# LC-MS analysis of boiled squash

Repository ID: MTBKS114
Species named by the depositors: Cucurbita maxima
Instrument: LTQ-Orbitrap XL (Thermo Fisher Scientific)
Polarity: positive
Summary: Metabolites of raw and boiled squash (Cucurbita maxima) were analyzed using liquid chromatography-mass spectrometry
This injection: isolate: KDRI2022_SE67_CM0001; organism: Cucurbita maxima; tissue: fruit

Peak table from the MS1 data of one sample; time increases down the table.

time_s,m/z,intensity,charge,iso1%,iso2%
1499,448.211,1.6e5,1,18,-
1499,440.249,1.2e5,-,-,-
1499,235.170,6.8e4,-,-,-
1500,665.282,4.1e5,1,36,9
1500,677.282,2.2e5,1,39,-
1503,459.222,1.0e5,1,25,-
1505,349.201,9.2e4,1,22,-
1505,102.090,7.0e4,-,-,-
1506,119.082,4.6e5,-,-,-
1508,383.206,1.2e5,1,22,-
1510,235.176,2.3e5,-,-,-
1511,235.184,2.3e5,-,-,-
1511,114.091,2.3e5,-,-,-
1517,530.259,2.6e5,1,25,-
1517,388.139,1.4e5,1,16,-
1517,333.169,1.3e5,1,20,-
1517,351.180,1.3e5,-,-,-
1517,535.215,8.5e4,-,-,-
1519,586.249,8.4e4,1,30,-
1522,235.185,2.5e5,1,11,-
1522,465.187,1.9e5,1,19,-
1522,235.187,1.7e5,1,16,-
1522,447.220,1.3e5,1,20,-
1522,128.107,1.3e5,-,-,-
1522,484.275,1.2e5,1,17,-
1522,158.154,9.0e4,-,-,-
1525,665.282,2.5e5,1,38,-
1528,458.202,2.9e5,1,19,-
1533,119.082,5.1e5,-,-,-
1533,493.182,2.0e5,1,24,-
1533,443.191,1.3e5,1,20,-
1533,235.171,6.5e4,-,-,-
1535,614.281,1.4e5,1,27,-
1535,483.183,1.1e5,1,21,-
1536,536.270,2.7e5,1,24,-
1536,501.233,7.2e4,1,26,-
1541,356.207,1.0e5,-,-,-
1541,133.097,9.9e4,-,-,-
1541,181.056,6.8e4,-,-,-
1543,603.241,1.4e5,1,34,-
1544,640.296,4.8e5,1,33,6
1544,581.259,3.2e5,1,31,-
1544,563.249,2.4e5,1,36,-
1544,545.238,9.0e4,1,30,-
1544,315.195,7.8e4,-,-,-
1544,333.206,7.5e4,-,-,-
1547,271.188,1.3e5,-,-,-
1547,659.271,9.8e4,1,44,-
1549,466.265,2.4e5,1,20,-
1552,119.082,5.9e5,1,4,-
1552,235.175,1.2e5,-,-,-
1555,469.207,3.2e5,1,26,-
1555,426.233,2.3e5,1,19,-
1555,391.196,1.4e5,1,19,-
1559,368.191,1.8e5,1,15,-
1560,294.264,3.5e5,1,17,-
1560,266.232,2.7e5,-,-,-
1560,342.264,1.7e5,1,26,-
1560,235.175,1.5e5,-,-,-
1562,639.192,8.1e4,1,27,-
1566,185.115,1.2e5,-,-,-
1566,180.159,1.1e5,-,-,-
1566,107.070,7.1e4,-,-,-
1568,634.343,3.1e5,1,35,-
1568,455.264,1.6e5,1,25,-
1570,672.323,7.2e4,1,25,-
1574,599.233,6.0e5,1,30,6
1574,616.260,4.1e5,1,27,5
1574,621.215,9.8e4,1,26,-
1574,378.044,7.5e4,-,-,-
1578,495.222,4.9e5,1,30,-
1578,679.257,3.3e5,1,31,7
1578,441.191,3.1e5,1,24,-
1578,459.201,2.0e5,1,24,-
1578,393.154,1.7e5,1,20,-
1578,1138.549,1.1e5,2,111,-
1578,375.144,9.1e4,-,-,-
1578,657.276,7.1e4,1,39,-
1578,554.259,6.6e4,-,-,-
1583,200.996,6.8e4,-,-,-
1584,651.302,3.2e5,1,31,6
1584,673.284,1.1e5,-,-,-
1588,442.264,1.4e5,1,24,-
1588,498.223,1.2e5,1,26,-
1589,157.122,1.4e5,-,-,-
1589,378.044,6.9e4,-,-,-
1591,235.175,1.6e5,-,-,-
1593,694.271,1.4e5,1,37,-
1593,959.882,1.4e5,-,-,-
1593,1097.580,1.1e5,-,-,-
1593,515.191,7.2e4,1,31,-
1594,1097.151,3.3e5,-,-,-
1594,1279.508,3.0e5,1,9,-
1594,1279.674,2.5e5,-,-,-
1594,1097.294,2.2e5,-,-,-
1594,959.631,1.2e5,2,58,-
1594,1280.176,9.2e4,-,-,-
1596,1279.340,3.4e5,-,-,-
1596,182.985,1.4e5,-,-,-
1596,141.959,1.3e5,-,-,-
1597,1280.009,1.2e5,-,-,-
1597,110.020,7.5e4,-,-,-
1599,959.757,1.3e5,-,-,-
1602,1096.578,5.6e5,-,-,-
1602,651.302,3.0e5,1,35,5
1602,1279.842,2.0e5,-,-,-
1602,1279.006,1.7e5,-,-,-
1602,469.207,1.1e5,1,25,-
1602,960.258,6.5e4,-,-,-
1604,1096.721,5.7e5,-,-,-
1604,1097.007,4.6e5,-,-,-
1604,960.007,1.1e5,-,-,-
1605,1096.864,5.6e5,-,-,-
1605,1096.292,1.6e5,-,-,-
1605,1278.839,9.5e4,3,307,-
1609,1096.435,3.1e5,1,41,-
1610,645.255,1.0e5,1,37,-
1612,959.506,7.9e4,-,-,-
1614,229.141,3.4e5,1,8,-
1614,488.176,7.6e4,-,-,-
1615,216.159,2.5e5,1,10,-
1615,198.149,9.8e4,-,-,-
1617,235.175,1.2e5,-,-,-
1617,101.071,7.1e4,-,-,-
1620,171.149,4.8e5,-,-,-
1622,119.082,5.1e5,-,-,-
1622,544.275,2.2e5,1,30,-
1624,365.196,2.2e5,1,20,-
1624,528.244,8.5e4,1,29,-
1629,477.246,6.8e4,1,21,-
1632,514.265,7.2e4,1,24,-
1632,317.175,7.1e4,-,-,-
1634,649.287,8.1e4,1,33,-
1635,235.176,1.2e5,-,-,-
1635,477.233,1.0e5,1,17,-
1639,341.138,9.8e4,1,14,-
1640,619.276,2.1e5,1,36,7
1642,378.042,9.9e4,-,-,-
1645,235.175,1.5e5,-,-,-
1649,281.117,5.6e5,1,19,-
1650,235.186,1.4e5,-,-,-
1659,1092.849,7.8e4,-,-,-
1661,517.183,7.2e4,1,29,-
1662,1092.598,1.0e5,1,20,-
1671,1092.347,7.3e4,1,56,-
1671,235.170,6.7e4,-,-,-
1672,171.149,4.8e5,-,-,-
1676,378.042,1.0e5,-,-,-
1678,658.307,7.6e4,1,24,-
1684,689.245,7.9e4,1,35,-
1688,633.292,5.2e5,1,36,8
1688,655.274,1.2e5,1,37,-
1689,337.128,2.4e5,1,13,-
1689,235.174,1.7e5,-,-,-
1689,372.165,1.1e5,1,18,-
1696,235.175,1.9e5,-,-,-
1702,477.233,1.2e5,1,25,-
1703,102.091,3.6e5,-,-,-
1703,689.245,8.3e4,1,34,-
1703,618.305,6.8e4,-,-,-
1705,255.065,1.9e5,1,15,-
1710,235.169,7.0e4,-,-,-
1712,132.004,1.2e5,-,-,-
1718,378.042,9.9e4,-,-,-
1722,171.149,4.4e5,-,-,-
1723,526.258,1.2e5,1,21,-
1727,247.133,1.6e5,1,13,-
1727,265.143,6.6e4,-,-,-
1732,282.021,8.5e4,-,-,-
1734,171.149,4.6e5,-,-,-
1734,235.176,2.1e5,-,-,-
1734,127.039,1.5e5,1,7,-
1734,235.187,1.1e5,-,-,-
1737,235.175,1.7e5,-,-,-
1739,574.286,9.1e4,1,23,-
1744,378.042,9.3e4,-,-,-
1756,173.030,8.0e4,-,-,-
1757,235.175,2.3e5,-,-,-
1757,212.164,7.7e4,-,-,-
1757,235.170,6.8e4,-,-,-
1759,230.175,2.9e5,1,12,-
1767,145.050,2.7e5,-,-,-
1767,235.176,1.4e5,-,-,-
1774,235.187,1.4e5,-,-,-
1784,452.210,6.8e4,1,27,-
1789,346.259,9.6e4,-,-,-
1804,346.259,1.9e5,1,15,-
1804,293.211,1.3e5,1,20,-
1804,351.214,7.1e4,-,-,-
1804,311.222,6.5e4,1,20,-
1806,235.175,2.0e5,-,-,-
1806,235.188,9.3e4,-,-,-
1806,602.311,9.0e4,1,21,-
1807,235.185,2.5e5,1,14,-
1809,235.176,1.9e5,-,-,-
1809,376.046,6.7e4,-,-,-
1811,297.112,3.0e5,1,18,-
1812,534.936,7.1e4,-,-,-
1814,378.042,9.7e4,-,-,-
1824,102.091,2.3e5,-,-,-
